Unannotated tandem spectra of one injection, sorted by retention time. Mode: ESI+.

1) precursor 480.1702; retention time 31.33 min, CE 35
strong (>30%): 319.1000 444.2039 444.9543 462.2568
medium (5-30%): 282.1367 318.1951 324.3401 327.3542 334.0436 348.3005 359.3122 415.8606 462.9264 470.7707

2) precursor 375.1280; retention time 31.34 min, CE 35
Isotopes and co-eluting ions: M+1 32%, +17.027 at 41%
strong (>30%): 244.0756 315.0702 331.1311 357.1971
medium (5-30%): 195.1241 212.0968 213.1432 227.1318 313.1691 329.1979 339.3549 356.1885 365.1136 365.7385

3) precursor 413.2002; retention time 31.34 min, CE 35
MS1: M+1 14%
strong (>30%): 281.0418 395.3820
medium (5-30%): 199.2273 251.2790 258.8216 295.2163 295.9022 301.1304 331.9925 345.1792 367.2182 377.0678 394.4767 404.3659

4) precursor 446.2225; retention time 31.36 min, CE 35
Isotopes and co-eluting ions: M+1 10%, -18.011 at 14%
strong (>30%): 135.0593
medium (5-30%): 284.0282 299.0175 314.1721 427.2585 428.2195 429.0605
weak (<5%): 267.1622 316.1658 327.0506 358.2015 386.9736 401.3209 415.2304

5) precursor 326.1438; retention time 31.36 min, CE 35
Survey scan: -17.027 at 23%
strong (>30%): 248.8962 269.1868 308.7273
medium (5-30%): 211.0703 268.1930 270.2443
weak (<5%): 183.0501 213.1400 214.9989 231.0879 266.0901 281.1450 298.3143 307.6965

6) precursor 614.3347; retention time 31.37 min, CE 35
strong (>30%): 596.1910
medium (5-30%): 272.0340 273.8975 320.1122 373.4410 386.4505 434.2844 441.9572 451.1600 485.4219 502.8431 505.9445 547.3345 599.5573

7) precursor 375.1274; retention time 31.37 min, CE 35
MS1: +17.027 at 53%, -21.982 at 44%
strong (>30%): 331.1890 357.1684
medium (5-30%): 213.0779 226.8965 243.2922 244.1338 271.0421 313.3073 315.0917 329.0554 339.3172 357.9693 365.4532 368.7702

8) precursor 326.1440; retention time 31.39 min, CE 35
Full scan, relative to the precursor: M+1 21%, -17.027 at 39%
strong (>30%): 248.8943 269.1603 308.9002
medium (5-30%): 268.1766 307.9896
weak (<5%): 144.8930 211.0498 212.0952 213.1925 230.9128 233.1055 266.0719 270.2354 298.1596

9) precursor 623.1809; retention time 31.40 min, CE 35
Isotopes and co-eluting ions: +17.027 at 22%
strong (>30%): 410.9927 446.5033 476.1526 490.2713 604.3814 605.3723
medium (5-30%): 213.9609 429.2642 447.1475 468.6573 549.2685 556.0364 579.7476 609.3367

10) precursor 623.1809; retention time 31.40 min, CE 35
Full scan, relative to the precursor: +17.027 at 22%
strong (>30%): 300.1286 462.1282
medium (5-30%): 210.9109 606.3268
weak (<5%): 213.0544 411.2466 426.2997 429.2571 463.3112 521.1988 570.0529 587.0038 588.9506 605.2214

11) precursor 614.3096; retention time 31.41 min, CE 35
strong (>30%): 561.4832 568.1743 595.3486 596.2263
medium (5-30%): 392.0986 405.4625 406.1830 451.2504 493.0474 548.4379 554.9778 570.4996 578.3492 606.0059

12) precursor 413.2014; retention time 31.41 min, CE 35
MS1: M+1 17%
strong (>30%): 281.1778 395.2498 403.8898
medium (5-30%): 233.0745 251.1860 294.2528 298.2078 301.2161 340.8392 367.1628 377.2719 387.3268 394.2811 400.1842

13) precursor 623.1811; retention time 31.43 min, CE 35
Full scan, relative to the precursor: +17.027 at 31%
strong (>30%): 315.2129 393.1354 411.1313 424.9720 429.0818 435.9244 460.2612 491.4721 504.2889 561.7267 569.0878 570.1397 604.4004 605.3594

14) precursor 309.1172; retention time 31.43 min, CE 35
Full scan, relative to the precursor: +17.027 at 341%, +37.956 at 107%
strong (>30%): 263.1281 291.2414
medium (5-30%): 126.9767 146.9977 163.0678 179.0607 179.9661 243.1139 249.1287 265.1615 268.0142 273.0580 290.3204 299.8391

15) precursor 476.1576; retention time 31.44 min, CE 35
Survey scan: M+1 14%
strong (>30%): 193.1167 306.3821 458.2246
medium (5-30%): 304.3319 314.2864 329.0326 343.1473 347.2244 369.1466 387.1233 431.1860 457.1432 459.0802 466.1701

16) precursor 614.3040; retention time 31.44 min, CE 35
strong (>30%): 452.3211 494.0270 539.7767 577.6694 586.6103 590.5473 595.7102 596.3880
medium (5-30%): 469.3053 484.9920 497.2386 557.1842 570.5086 598.6269

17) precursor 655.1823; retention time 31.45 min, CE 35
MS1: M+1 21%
strong (>30%): 347.0687 493.2973 496.5964 591.5261 621.4953 636.4173 637.3810 638.4020
medium (5-30%): 345.2332 346.2414 512.4695 593.0151 605.4850 629.4183

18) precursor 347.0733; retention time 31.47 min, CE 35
strong (>30%): 329.1590
medium (5-30%): 288.1917 316.6880 328.2339 337.2006 338.2267
weak (<5%): 185.1065 189.1830 260.2039 285.1547 287.1369 289.2751 300.3015 301.2228

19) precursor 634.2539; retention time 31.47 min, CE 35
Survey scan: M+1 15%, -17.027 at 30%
strong (>30%): 587.7144
medium (5-30%): 245.2136 615.3345 616.4304
weak (<5%): 407.2610 453.1802 485.2451 496.7808 502.1208 503.2072 515.2399 556.7534 588.8151 625.3160

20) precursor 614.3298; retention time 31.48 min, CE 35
strong (>30%): 596.2549
medium (5-30%): 213.2082 355.1675 411.3267 434.1029 452.4246 482.3612 503.7025 523.2087 528.9525 554.3198 578.3248 588.3967 595.2962

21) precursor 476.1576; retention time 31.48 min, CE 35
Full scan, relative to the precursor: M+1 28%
strong (>30%): 313.9113 457.4711 458.2262
medium (5-30%): 161.0036 193.0998 304.1764 306.2297 329.2350 347.1828 357.2824 387.0702 415.8660 431.4303 442.4112

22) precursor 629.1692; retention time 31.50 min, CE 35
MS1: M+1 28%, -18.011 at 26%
strong (>30%): 483.1192 593.3158 611.1113
medium (5-30%): 280.1186 349.0543 443.2829 491.1357 496.5339 515.1619 538.5435 553.6625 557.4863 575.1434 585.0748

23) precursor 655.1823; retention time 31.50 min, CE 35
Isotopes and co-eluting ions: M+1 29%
strong (>30%): 440.3904 636.0780 637.3633
medium (5-30%): 346.9220 406.9895 492.2828 500.0822 522.4207 567.1010 616.3333 627.9891 629.4256 638.5299 641.6794

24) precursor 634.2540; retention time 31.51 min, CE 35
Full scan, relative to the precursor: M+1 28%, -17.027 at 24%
strong (>30%): 587.8701
weak (<5%): 245.1481 346.3478 352.9690 407.2414 453.1055 454.2194 504.5897 533.6187 589.1385 593.7153 615.8257 616.4970 621.3757

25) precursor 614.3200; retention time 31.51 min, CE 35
strong (>30%): 596.3398
medium (5-30%): 290.0016 358.0107 428.1973 434.0578 449.3632 451.4573 452.2142 485.2488 521.8158 527.7330 544.3793 555.6281 588.0199

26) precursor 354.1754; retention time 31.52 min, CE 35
strong (>30%): 336.1190
medium (5-30%): 248.8810 300.9969 318.2256 319.0484 335.2092 337.1801
weak (<5%): 156.8940 242.1103 269.0515 278.1049 309.2414 317.0821 324.0718

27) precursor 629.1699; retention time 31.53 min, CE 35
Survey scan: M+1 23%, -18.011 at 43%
strong (>30%): 483.2491 593.3073 611.0886
medium (5-30%): 280.2605 575.3089 578.2312 592.5425 595.9672 606.3823
weak (<5%): 390.0841 409.1451 445.0104 509.1151 511.2234

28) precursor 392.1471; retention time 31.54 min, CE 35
strong (>30%): 245.0924
medium (5-30%): 263.1089 317.1870
weak (<5%): 149.0654 348.2755 373.4302 374.1943

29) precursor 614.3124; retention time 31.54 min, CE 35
strong (>30%): 596.2906
medium (5-30%): 258.1036 272.1697 438.2818 483.5093 493.3545 504.7581 528.2489 547.4841 573.5153 578.2072 581.9930 589.4235 595.3693

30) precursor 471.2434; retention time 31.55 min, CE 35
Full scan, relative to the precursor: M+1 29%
strong (>30%): 339.0414
medium (5-30%): 159.0252 177.0681 245.1028 291.1926 309.1432 321.1273 397.3615 425.0189 427.3324 448.9403 452.5047 453.3025 461.8652

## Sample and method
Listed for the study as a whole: Petroselinum crispum, blank sample
MS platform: LTQ-FT (Thermo Fisher Scientific)
Sample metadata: tissue: shoot; treatment: cultivation shelf grown; organism: Petroselinum crispum; cultivar: Paramount
Data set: LC-MS analysis of parsley
